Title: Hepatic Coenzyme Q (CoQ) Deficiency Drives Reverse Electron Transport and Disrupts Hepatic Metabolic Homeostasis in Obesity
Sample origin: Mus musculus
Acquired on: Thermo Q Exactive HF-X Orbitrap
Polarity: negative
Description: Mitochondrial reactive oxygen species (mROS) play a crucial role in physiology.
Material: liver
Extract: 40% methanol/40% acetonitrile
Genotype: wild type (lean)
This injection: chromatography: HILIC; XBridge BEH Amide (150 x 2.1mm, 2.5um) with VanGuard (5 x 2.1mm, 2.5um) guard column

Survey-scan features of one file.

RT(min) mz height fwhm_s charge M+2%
0.74 94.981 9.5e5 69 - -
0.74 172.958 7.6e5 65 - -
0.74 299.006 4.6e5 69 - -
0.74 256.996 2.0e5 69 - -
0.74 154.948 1.7e5 41 - -
0.74 103.957 1.7e5 26 - -
0.98 232.764 6.6e5 60 - -
0.98 230.766 4.2e5 60 - -
0.98 234.762 4.0e5 60 - -
1.06 136.863 1.7e6 70 - -
1.06 194.906 3.3e5 44 - -
1.06 138.860 2.3e5 69 - -
1.09 489.278 8.5e5 4 1 6
1.09 116.929 6.1e5 30 - -
1.09 112.923 1.8e5 26 - -
1.09 498.930 1.7e5 5 - -
1.11 675.522 1.4e6 7 1 -
1.11 723.522 9.2e5 5 1 -
1.11 865.506 6.5e5 5 1 -
1.11 699.522 6.4e5 7 1 -
1.11 649.505 5.7e5 7 1 -
1.11 465.305 4.8e5 5 1 -
1.11 725.539 4.4e5 7 1 -
1.11 673.507 4.3e5 5 1 -
1.11 165.041 4.3e5 7 - -
1.11 156.912 3.3e5 69 - -
1.11 485.283 2.5e5 4 1 -
1.11 817.505 2.3e5 4 1 -
1.11 697.506 2.1e5 5 1 -
1.11 421.227 1.9e5 4 - -
1.13 134.866 5.1e6 69 - -
1.13 132.868 4.7e6 70 - -
1.13 651.521 1.4e6 8 1 -
1.13 461.291 1.0e6 4 1 -
1.13 677.538 9.4e5 8 1 -
1.13 265.148 5.9e5 4 - -
1.13 313.079 2.9e5 7 - -
1.13 325.184 2.5e5 4 - -
1.13 225.796 2.3e5 9 - -
1.13 318.980 2.2e5 4 - -
1.13 412.967 2.0e5 4 - -
1.13 368.977 1.9e5 5 - -
1.13 105.961 1.7e5 4 - -
1.15 413.291 3.0e6 5 1 -
1.15 434.266 2.4e6 4 1 -
1.15 374.245 2.0e6 4 - -
1.15 415.307 1.8e6 5 1 -
1.15 437.291 4.3e5 5 - -
1.15 389.291 2.7e5 5 - -
1.15 653.538 2.3e5 10 1 -
1.15 311.169 2.1e5 6 - -
1.17 239.060 8.9e5 8 1 9
1.17 432.222 6.3e5 4 1 -
1.17 223.029 3.0e5 8 - -
1.17 283.111 2.3e5 5 - -
1.19 327.233 2.6e7 5 1 2
1.19 329.249 3.0e6 4 1 -
1.19 309.280 7.4e5 4 1 -
1.19 223.799 5.9e5 9 - -
1.19 307.264 5.9e5 5 1 -
1.19 221.801 4.5e5 9 - -
1.19 331.264 4.1e5 4 - -
1.19 357.280 2.2e5 5 - -
1.21 281.249 3.0e7 5 1 2
1.21 301.217 1.2e7 3 1 -
1.21 303.233 8.0e6 5 1 -
1.21 283.264 6.8e6 5 1 -
1.21 864.579 2.6e6 5 1 15
1.21 305.249 1.2e6 5 1 -
1.21 269.249 3.3e5 3 - -
1.21 890.595 2.8e5 3 1 -
1.21 361.236 2.0e5 3 - -
1.23 279.233 3.5e7 5 1 -
1.23 255.233 3.5e7 5 1 1
1.23 277.218 5.5e6 5 1 -
1.23 840.579 1.5e6 7 1 25
1.23 788.526 1.1e6 7 1 -
1.23 134.866 6.2e5 7 - -
1.23 814.562 3.8e5 6 1 -
1.23 838.564 2.9e5 5 1 -
1.23 760.494 2.7e5 5 1 -
1.23 267.233 2.6e5 5 1 -
1.23 892.610 2.3e5 7 1 20
1.23 747.519 1.9e5 9 1 -
1.23 786.511 1.8e5 5 1 -
1.25 253.217 5.6e6 5 1 -
1.25 762.510 4.4e6 7 1 15
1.25 816.578 3.5e6 6 1 -
1.25 738.509 9.1e5 6 1 -
1.25 251.202 6.9e5 4 1 -
1.25 275.202 4.2e5 5 - -
1.25 241.217 3.0e5 6 - -
1.25 736.493 2.9e5 7 1 -
1.25 868.611 2.6e5 7 1 -
1.27 227.202 1.1e6 5 1 -
1.27 766.542 9.5e5 7 1 11
1.27 73.029 8.0e5 151 1 -
1.27 790.542 5.7e5 6 1 16
1.27 714.509 4.9e5 5 1 -
1.27 89.024 3.4e5 6 - -
